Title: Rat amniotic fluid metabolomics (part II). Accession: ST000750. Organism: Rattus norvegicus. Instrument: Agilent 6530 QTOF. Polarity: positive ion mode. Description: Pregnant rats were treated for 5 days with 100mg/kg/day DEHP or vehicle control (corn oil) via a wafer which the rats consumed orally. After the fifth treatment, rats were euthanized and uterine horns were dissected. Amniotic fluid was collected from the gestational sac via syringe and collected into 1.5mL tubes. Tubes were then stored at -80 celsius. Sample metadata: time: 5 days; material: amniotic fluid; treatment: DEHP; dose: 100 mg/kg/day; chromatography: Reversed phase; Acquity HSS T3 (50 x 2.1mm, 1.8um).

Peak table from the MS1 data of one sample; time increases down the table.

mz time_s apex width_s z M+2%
133.973 1267 1.8e3 50 - -
309.218 1267 2.2e3 7 - -
323.245 1267 2.0e3 20 - -
110.009 1268 7.8e3 845 - -
319.223 1268 3.3e3 5 - -
175.604 1268 2.0e3 6 2 -
117.958 1268 1.8e3 28 - -
253.215 1268 4.4e3 6 1 -
291.194 1269 4.2e3 8 1 -
142.978 1269 3.8e3 20 - -
140.068 1271 2.2e3 55 - -
339.251 1271 5.7e3 5 1 -
265.180 1271 2.2e3 7 - -
355.230 1272 4.1e3 3 - -
335.245 1272 2.1e3 5 - -
269.210 1272 8.3e3 4 - -
305.244 1272 2.6e3 13 - -
198.625 1272 2.4e3 4 - -
178.117 1272 2.3e3 5 - -
402.358 1273 4.7e3 4 1 -
241.213 1273 2.3e3 5 - -
265.185 1273 2.1e3 5 - -
393.309 1275 4.7e3 5 1 -
295.217 1275 2.7e3 8 - -
142.032 1275 2.6e3 15 - -
372.346 1275 7.2e3 4 1 -
371.327 1275 4.4e3 5 - -
253.212 1275 1.8e3 7 - -
353.240 1276 2.8e3 5 - -
335.246 1278 2.5e3 4 - -
323.250 1279 3.0e3 12 - -
400.342 1279 5.4e3 4 1 -
253.632 1279 4.9e3 4 2 -
468.310 1279 4.8e3 4 1 -
325.237 1280 2.6e3 5 - -
490.292 1280 1.9e3 4 - -
139.980 1280 2.0e3 5 - -
247.227 1282 5.7e3 4 1 -
255.231 1282 5.7e3 5 - -
249.182 1282 3.0e3 10 - -
